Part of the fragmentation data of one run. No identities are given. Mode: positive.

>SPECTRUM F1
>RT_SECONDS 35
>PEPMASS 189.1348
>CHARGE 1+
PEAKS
130.0865[999]
189.1350[939]
172.1084[349]
112.0872[97]
84.0810[61]
157.1088[39]
$$$$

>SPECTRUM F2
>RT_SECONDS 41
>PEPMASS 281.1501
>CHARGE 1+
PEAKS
281.1501[999]
245.1290[278]
263.1394[250]
221.1308[11]
175.1130[6]
219.1498[6]
166.8675[6]
207.1145[6]
227.1181[6]
$$$$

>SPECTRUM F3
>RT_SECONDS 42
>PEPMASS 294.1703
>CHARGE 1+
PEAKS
294.1702[999]
276.1248[21]
276.1622[20]
234.1497[18]
208.1337[10]
216.1385[8]
248.1656[7]
$$$$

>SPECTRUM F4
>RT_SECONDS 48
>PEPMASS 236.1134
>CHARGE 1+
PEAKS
159.0655[999]
138.0552[119]
126.0552[100]
117.0547[47]
144.0656[47]
84.0446[35]
186.0762[32]
168.0655[25]
204.0871[23]
$$$$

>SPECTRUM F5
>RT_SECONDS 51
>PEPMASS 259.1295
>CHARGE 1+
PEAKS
259.1292[999]
244.1059[230]
184.0846[136]
213.0874[76]
223.1083[42]
212.0796[34]
185.0925[31]
170.0815[13]
241.1185[12]
151.0870[12]
211.1080[12]
163.0871[11]
199.1087[11]
208.0847[10]
97.0286[8]
111.0444[8]
137.0708[7]
183.0770[6]
149.0710[6]
181.0985[5]
127.0394[5]
110.0603[5]
196.0838[5]
214.0945[5]
226.0948[5]
$$$$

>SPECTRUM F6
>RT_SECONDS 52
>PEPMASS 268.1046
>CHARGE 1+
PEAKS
136.0620[999]
268.1036[310]
232.0832[74]
178.0726[49]
250.0923[44]
214.0728[28]
$$$$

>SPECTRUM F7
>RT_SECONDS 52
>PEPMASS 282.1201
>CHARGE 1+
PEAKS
150.0777[999]
282.1176[887]
192.0880[112]
222.0988[99]
97.0286[94]
115.0392[91]
246.0982[84]
133.0496[80]
264.1072[58]
187.0604[45]
85.0286[43]
127.0390[40]
169.0500[38]
109.0287[35]
229.0715[34]
211.0605[33]
206.1292[29]
205.0899[26]
$$$$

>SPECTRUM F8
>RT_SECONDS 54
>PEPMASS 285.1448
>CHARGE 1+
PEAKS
285.1446[999]
270.1214[141]
197.0925[121]
97.0286[99]
239.1033[95]
252.1107[86]
225.1239[64]
239.1395[63]
224.1160[55]
226.1317[33]
253.1181[17]
267.1338[16]
195.1141[16]
122.0599[14]
138.0917[10]
267.0991[10]
138.0550[9]
178.0862[9]
241.0804[8]
128.0706[5]
249.1245[5]
164.0706[5]
$$$$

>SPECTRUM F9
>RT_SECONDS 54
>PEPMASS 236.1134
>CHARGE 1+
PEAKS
159.0655[999]
126.0552[463]
138.0552[299]
84.0447[183]
144.0658[111]
204.0867[95]
168.0659[90]
186.0765[82]
98.0602[73]
218.1201[62]
117.0549[50]
158.0820[41]
218.1019[38]
141.0548[37]
116.0706[34]
176.0926[32]
99.0443[29]
118.0500[28]
140.0708[27]
88.0394[26]
218.0819[25]
97.0288[24]
190.0860[23]
192.0775[23]
162.0760[22]
172.0968[22]
194.1020[22]
111.0442[21]
$$$$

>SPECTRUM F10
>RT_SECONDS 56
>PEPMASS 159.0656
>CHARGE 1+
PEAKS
159.0656[999]
85.0287[847]
99.0442[666]
97.0286[440]
81.0338[244]
128.9509[236]
127.0395[217]
113.0600[192]
117.0548[167]
111.0442[146]
146.9616[145]
135.9453[129]
109.0287[115]
141.0548[109]
83.0494[90]
125.9611[88]
102.0553[81]
90.9480[77]
153.9562[71]
85.0651[68]
114.0549[65]
88.9686[59]
75.0443[57]
95.0493[57]
97.0649[56]
87.0442[56]
107.9505[54]
106.0324[47]
101.0599[44]
125.0026[40]
95.0856[38]
111.0205[32]
100.0759[31]
89.9401[20]
105.9347[19]
101.0235[18]
$$$$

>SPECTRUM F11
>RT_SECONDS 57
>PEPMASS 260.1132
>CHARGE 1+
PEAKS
260.1107[999]
214.1077[485]
196.0973[142]
186.0764[131]
183.0894[116]
160.0972[108]
201.0997[106]
166.0864[78]
155.0943[72]
168.0655[71]
125.0597[61]
182.0810[53]
200.0921[52]
90.0552[48]
140.0708[46]
224.0926[43]
154.0869[43]
84.0810[42]
242.1030[41]
158.0814[39]
128.0709[38]
136.0763[34]
100.0757[31]
184.0971[30]
245.0904[29]
101.0836[26]
98.0602[17]
113.0600[17]
164.0709[15]
114.0558[14]
124.0765[14]
125.0837[14]
86.0967[13]
97.0650[13]
95.0495[13]
126.0553[13]
$$$$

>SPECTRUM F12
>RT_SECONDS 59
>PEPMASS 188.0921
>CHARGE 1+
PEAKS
128.0708[999]
84.0446[645]
126.0552[552]
111.0442[547]
170.0814[349]
188.0920[254]
85.0287[241]
83.0494[210]
146.0814[164]
110.0602[159]
170.1176[98]
86.0602[97]
142.0866[92]
152.0711[90]
114.0552[89]
129.0549[82]
82.0654[73]
98.0601[68]
96.0445[67]
100.0758[60]
156.0654[59]
124.0761[47]
95.0857[41]
97.0286[34]
99.0442[29]
142.0500[29]
100.0393[28]
$$$$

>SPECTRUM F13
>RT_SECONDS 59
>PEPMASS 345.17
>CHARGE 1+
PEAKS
345.1681[999]
286.1525[320]
257.1262[101]
199.1085[33]
227.1405[18]
327.1253[18]
84.0811[14]
86.0966[13]
83.0492[13]
271.1292[13]
281.1149[12]
219.0652[12]
327.1656[11]
150.0930[11]
328.1068[11]
159.0812[11]
154.0856[10]
213.1259[10]
97.0290[10]
182.0806[10]
140.0722[10]
161.2110[9]
170.0811[9]
116.0712[8]
128.0710[8]
177.0920[8]
130.0879[8]
98.0605[7]
$$$$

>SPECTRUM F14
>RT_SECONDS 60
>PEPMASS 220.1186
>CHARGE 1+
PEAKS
128.0708[999]
170.0814[873]
111.0442[539]
126.0551[419]
203.0537[399]
110.0602[259]
188.0919[232]
84.0446[229]
85.0287[229]
83.0495[218]
175.0589[178]
152.0710[160]
156.0656[155]
202.1070[120]
142.0866[117]
113.0600[103]
129.0547[96]
96.0448[90]
99.0440[88]
86.0604[83]
98.0600[77]
82.0653[77]
114.0549[73]
127.0391[69]
146.0811[69]
97.0284[68]
84.0809[51]
124.0761[48]
125.0593[47]
85.0647[47]
176.1072[46]
202.1225[44]
202.0884[29]
100.0756[28]
162.0914[25]
202.0511[25]
$$$$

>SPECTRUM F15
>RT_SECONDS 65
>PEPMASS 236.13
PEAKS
236.1286[999]
159.0656[852]
218.1181[80]
204.0874[32]
176.1067[27]
117.0549[25]
126.0553[22]
190.1228[21]
200.1077[20]
138.0553[20]
111.0444[20]
128.0708[18]
$$$$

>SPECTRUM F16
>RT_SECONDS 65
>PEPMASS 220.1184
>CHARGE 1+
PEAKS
128.0708[999]
170.0815[935]
126.0552[871]
84.0446[651]
188.0921[620]
111.0443[589]
110.0603[513]
156.0658[367]
83.0495[293]
146.0815[267]
152.0711[255]
86.0604[221]
85.0286[191]
114.0551[158]
202.1070[142]
96.0447[121]
202.1222[114]
99.0441[93]
127.0392[84]
98.0599[76]
143.0704[74]
160.0969[73]
97.0285[67]
82.0651[66]
102.0550[64]
125.0600[62]
101.0598[61]
116.0704[60]
176.1068[59]
142.0499[59]
112.0758[34]
142.0866[33]
145.0501[31]
100.0759[31]
81.0337[30]
202.0886[30]
$$$$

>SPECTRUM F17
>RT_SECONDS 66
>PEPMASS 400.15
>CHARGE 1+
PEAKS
268.1045[999]
136.0621[985]
400.1445[175]
365.0922[60]
250.0941[54]
232.0836[46]
383.1050[46]
111.0443[42]
382.1136[36]
97.0283[27]
85.0288[21]
178.0732[21]
$$$$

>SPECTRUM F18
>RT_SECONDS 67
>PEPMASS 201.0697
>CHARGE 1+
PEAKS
201.0699[999]
186.0464[128]
168.0357[101]
142.0564[49]
123.0809[11]
95.0492[9]
123.0917[8]
81.0702[8]
95.0857[8]
127.0161[7]
141.0480[7]
155.0643[6]
114.0375[6]
111.0444[6]
137.0962[6]
114.0557[5]
$$$$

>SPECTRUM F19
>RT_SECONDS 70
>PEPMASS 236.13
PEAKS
236.1285[999]
159.0656[597]
218.1181[68]
117.0548[27]
176.1069[25]
218.0826[17]
190.0870[16]
126.0553[16]
190.1231[15]
138.0552[15]
192.1020[13]
$$$$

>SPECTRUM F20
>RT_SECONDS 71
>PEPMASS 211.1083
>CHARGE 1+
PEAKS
152.0710[999]
211.1087[651]
134.0603[158]
193.0990[125]
140.0707[94]
151.0871[81]
151.0757[81]
169.0981[72]
165.0912[72]
149.0604[60]
137.0605[51]
123.0807[50]
109.0649[49]
196.0850[49]
105.0702[46]
119.0859[45]
151.1122[44]
81.0700[43]
95.0494[41]
107.0855[39]
147.0809[37]
95.0858[36]
193.1230[35]
105.0335[35]
151.0396[31]
137.0963[31]
109.1016[31]
93.0701[31]
110.0602[30]
121.1015[29]
108.0888[28]
179.0709[27]
79.0547[27]
$$$$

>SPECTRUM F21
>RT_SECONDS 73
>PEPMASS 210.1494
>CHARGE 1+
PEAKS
210.1491[999]
107.0858[152]
87.0443[119]
151.0758[96]
105.0701[79]
192.1019[72]
85.0287[60]
79.0545[53]
164.1067[40]
91.0544[35]
192.1379[33]
192.0650[30]
99.0443[27]
164.0705[25]
85.0649[24]
161.0810[23]
164.1431[19]
187.1058[18]
129.0548[18]
143.0704[17]
150.0914[15]
143.0339[15]
150.0548[14]
133.0498[14]
166.0870[13]
147.1168[9]
182.0818[9]
174.0917[9]
136.0752[8]
103.0392[7]
111.0442[7]
83.0495[7]
168.0654[7]
165.0907[7]
109.0648[7]
115.0392[7]
$$$$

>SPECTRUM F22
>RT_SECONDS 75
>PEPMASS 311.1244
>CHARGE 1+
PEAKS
311.1243[999]
293.1143[406]
86.0967[207]
275.1037[194]
247.1095[73]
293.1526[62]
265.1187[60]
294.1021[49]
257.0928[47]
249.1250[41]
122.0718[40]
248.0924[35]
231.1136[23]
198.0774[23]
173.0971[21]
145.1018[21]
276.0854[20]
135.0811[19]
119.0858[19]
162.0916[19]
293.0793[18]
201.0899[18]
147.0807[18]
124.0762[17]
163.0759[17]
107.0858[17]
151.0753[16]
152.0705[16]
249.1603[15]
131.0856[15]
110.0605[15]
83.0493[15]
193.0832[15]
182.0811[15]
266.1015[15]
233.1185[15]
$$$$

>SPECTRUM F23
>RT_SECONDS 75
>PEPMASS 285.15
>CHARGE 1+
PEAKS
197.0926[999]
241.0825[578]
226.1318[507]
270.1216[415]
267.1343[104]
267.0984[98]
239.1035[87]
98.0601[79]
221.0933[75]
239.1399[73]
195.1136[68]
245.1134[68]
225.1255[61]
97.0648[38]
152.0713[38]
119.0856[38]
147.0805[37]
110.0602[35]
178.0868[31]
123.0809[31]
111.0439[31]
127.0392[29]
105.0701[29]
142.0501[28]
138.0546[28]
165.0907[28]
116.0712[27]
81.0701[27]
125.0596[27]
268.0809[26]
249.1245[25]
84.0808[25]
161.0971[24]
208.0979[24]
182.0811[24]
175.0757[24]
$$$$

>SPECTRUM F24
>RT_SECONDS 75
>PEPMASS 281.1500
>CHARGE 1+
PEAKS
281.1518[999]
84.0811[203]
129.1025[192]
263.1394[174]
263.1035[100]
245.1297[94]
130.0865[72]
107.0494[70]
120.0812[42]
147.1130[41]
217.0981[35]
219.1134[28]
194.1159[28]
235.1088[27]
152.0712[25]
264.1244[25]
175.1126[24]
203.1074[24]
119.0858[23]
218.1190[19]
217.1212[16]
145.1016[14]
105.0699[12]
109.0651[11]
245.0919[11]
263.0441[11]
193.0997[11]
147.0814[10]
218.0813[10]
125.0602[10]
189.0914[10]
192.1028[10]
189.1277[10]
264.0895[10]
171.1177[10]
209.0936[10]
$$$$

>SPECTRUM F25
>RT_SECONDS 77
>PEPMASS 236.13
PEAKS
236.1287[999]
159.0656[755]
218.1184[60]
117.0549[26]
190.1220[23]
176.1062[19]
218.0824[17]
$$$$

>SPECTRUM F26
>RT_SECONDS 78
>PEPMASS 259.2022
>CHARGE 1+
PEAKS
259.2022[999]
112.0760[902]
130.0866[106]
84.0811[49]
172.1336[49]
200.1283[46]
189.1609[38]
182.1181[23]
241.1223[22]
86.0969[19]
121.0654[19]
$$$$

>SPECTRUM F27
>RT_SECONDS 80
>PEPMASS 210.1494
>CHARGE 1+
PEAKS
210.1492[999]
107.0857[229]
151.0757[129]
105.0702[91]
79.0546[75]
87.0443[70]
192.1019[53]
182.0817[46]
91.0544[41]
143.0341[38]
164.1073[31]
85.0287[29]
192.1384[27]
175.0605[21]
178.0505[21]
164.1434[19]
192.0634[18]
150.0549[17]
150.0915[16]
150.1282[13]
147.1169[12]
143.0701[12]
99.0440[11]
93.0699[11]
136.0756[11]
85.0649[11]
166.0864[11]
101.0234[10]
111.0076[10]
115.0390[10]
94.0651[9]
164.0698[8]
109.0653[7]
174.0917[6]
187.1072[6]
129.0548[6]
$$$$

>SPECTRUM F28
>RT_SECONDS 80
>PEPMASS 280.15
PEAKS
262.1450[999]
216.1387[996]
262.1069[778]
234.1500[504]
234.1131[474]
220.1341[452]
194.1189[402]
177.1027[357]
263.1031[231]
221.0927[229]
192.1028[188]
124.0761[171]
$$$$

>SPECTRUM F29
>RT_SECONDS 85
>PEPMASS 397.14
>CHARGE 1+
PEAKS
397.1431[999]
176.0743[777]
254.0491[222]
379.1102[126]
353.1516[79]
361.1004[75]
380.1000[74]
333.1031[61]
351.1187[55]
222.0756[53]
379.1537[38]
305.1091[28]
107.0493[28]
337.1024[25]
174.0585[20]
380.1422[19]
84.0808[18]
301.0796[18]
362.1331[17]
95.0488[17]
291.0953[17]
99.0445[17]
334.0911[17]
158.0644[16]
307.1259[16]
$$$$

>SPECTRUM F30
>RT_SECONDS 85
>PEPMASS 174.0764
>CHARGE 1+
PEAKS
132.0657[999]
128.0708[608]
100.0395[334]
142.0502[313]
156.0657[184]
96.0445[176]
114.0551[156]
174.0764[108]
86.0602[96]
88.0759[62]
114.1281[60]
82.0291[29]
98.0600[24]
118.0501[20]
$$$$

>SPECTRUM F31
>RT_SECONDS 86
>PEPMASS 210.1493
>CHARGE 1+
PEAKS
210.1491[999]
107.0857[308]
151.0757[207]
105.0701[138]
79.0545[105]
192.1013[55]
85.0286[53]
143.0342[47]
91.0543[34]
164.1070[32]
87.0442[28]
175.0599[23]
192.0646[18]
182.0810[18]
192.1383[17]
164.1435[14]
150.0913[12]
101.0595[12]
111.0076[10]
164.0708[10]
109.0649[9]
178.0869[9]
174.0913[9]
178.0503[9]
150.1278[8]
150.0544[8]
$$$$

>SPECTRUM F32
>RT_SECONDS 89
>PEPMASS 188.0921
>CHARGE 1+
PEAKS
128.0708[999]
146.0814[719]
114.0552[360]
156.0658[338]
86.0602[182]
96.0445[165]
188.0919[126]
84.0447[115]
111.0442[99]
170.0814[92]
126.0553[72]
142.0865[62]
129.0546[52]
83.0495[45]
110.0602[42]
82.0290[41]
106.0863[40]
98.0603[39]
142.0504[37]
124.0758[37]
97.0285[26]
100.0757[24]
82.0654[23]
170.1183[23]
88.0758[21]
$$$$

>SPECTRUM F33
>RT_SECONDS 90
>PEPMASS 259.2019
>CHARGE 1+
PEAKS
259.2020[999]
112.0759[929]
130.0862[61]
172.1334[60]
189.1596[39]
84.0810[38]
182.1181[36]
200.1279[35]
138.0550[33]
100.1119[29]
241.1217[24]
85.0648[21]
100.0758[19]
$$$$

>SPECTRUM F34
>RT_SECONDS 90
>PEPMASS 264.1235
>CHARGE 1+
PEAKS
264.1237[999]
214.1077[487]
128.0708[479]
111.0443[111]
246.1124[100]
170.0815[87]
84.0445[65]
104.0707[62]
232.1180[62]
87.0442[56]
110.0602[53]
196.0976[45]
218.1177[38]
82.0654[35]
220.1334[35]
83.0493[26]
126.0556[26]
246.1502[25]
202.1231[21]
138.0554[19]
142.0866[18]
98.0604[18]
200.1073[17]
137.0234[16]
228.1027[16]
105.0547[14]
100.0757[14]
130.0864[13]
154.0865[13]
204.1029[12]
190.0858[12]
$$$$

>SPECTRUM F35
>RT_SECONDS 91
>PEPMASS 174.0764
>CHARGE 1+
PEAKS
128.0708[999]
132.0657[974]
100.0395[299]
156.0658[295]
142.0501[272]
96.0446[248]
114.0552[222]
86.0603[152]
174.0764[141]
88.0759[100]
82.0290[38]
98.0601[36]
$$$$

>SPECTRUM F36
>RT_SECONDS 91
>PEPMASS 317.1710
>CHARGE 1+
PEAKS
317.1723[999]
186.1003[122]
270.1216[107]
197.0926[103]
258.1579[82]
226.1317[76]
199.1084[41]
241.1553[41]
252.1105[35]
302.1477[31]
239.1030[30]
243.0974[25]
225.1246[23]
227.1404[22]
259.1297[18]
243.1362[8]
299.1642[8]
300.1103[8]
200.1158[7]
228.1474[7]
165.1028[7]
97.0650[7]
285.1461[7]
84.0809[6]
271.1323[6]
168.0656[6]
281.1497[6]
271.1660[6]
299.1324[6]
253.1211[5]
244.1064[5]
$$$$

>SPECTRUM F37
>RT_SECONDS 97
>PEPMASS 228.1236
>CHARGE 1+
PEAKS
228.1239[999]
182.1179[933]
126.0553[124]
168.1386[109]
94.0653[106]
168.1021[93]
196.0585[87]
210.1103[75]
140.0708[75]
136.1121[68]
140.0341[62]
164.1071[60]
182.0832[58]
95.0857[54]
82.0655[50]
102.0553[46]
88.0398[45]
210.1499[39]
183.1129[33]
93.0701[33]
115.0505[32]
210.0771[32]
168.0658[32]
139.0759[31]
150.0914[31]
186.0769[29]
136.0760[28]
109.0652[27]
152.0702[26]
81.0700[26]
98.0603[24]
186.1133[24]
169.0863[24]
163.9411[23]
$$$$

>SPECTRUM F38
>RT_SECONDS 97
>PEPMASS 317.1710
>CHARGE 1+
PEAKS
317.1722[999]
186.1003[128]
270.1213[107]
197.0926[96]
258.1579[87]
226.1317[80]
252.1110[44]
241.1551[43]
199.1081[38]
302.1476[31]
239.1037[30]
225.1248[25]
259.1294[23]
227.1397[22]
243.0983[20]
200.1162[18]
224.1168[12]
271.1668[11]
138.0553[10]
285.1452[9]
271.1319[9]
253.1179[6]
228.1466[6]
299.1639[5]
$$$$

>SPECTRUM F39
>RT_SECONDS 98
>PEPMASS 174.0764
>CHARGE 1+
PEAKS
128.0709[999]
132.0658[624]
156.0659[266]
96.0446[215]
114.0552[183]
142.0502[180]
86.0603[142]
100.0395[128]
174.0766[110]
88.0759[86]
98.0602[41]
82.0290[24]
$$$$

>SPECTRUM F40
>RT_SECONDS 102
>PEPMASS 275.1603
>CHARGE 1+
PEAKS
139.0868[999]
181.0975[469]
163.0869[317]
154.0866[256]
233.1498[208]
215.1394[160]
201.1244[86]
140.0710[63]
183.1135[62]
112.0760[60]
225.1244[53]
257.1508[44]
113.0598[39]
157.0981[36]
95.0492[34]
$$$$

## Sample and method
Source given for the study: environmental samples
Mass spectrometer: Q Exactive
Study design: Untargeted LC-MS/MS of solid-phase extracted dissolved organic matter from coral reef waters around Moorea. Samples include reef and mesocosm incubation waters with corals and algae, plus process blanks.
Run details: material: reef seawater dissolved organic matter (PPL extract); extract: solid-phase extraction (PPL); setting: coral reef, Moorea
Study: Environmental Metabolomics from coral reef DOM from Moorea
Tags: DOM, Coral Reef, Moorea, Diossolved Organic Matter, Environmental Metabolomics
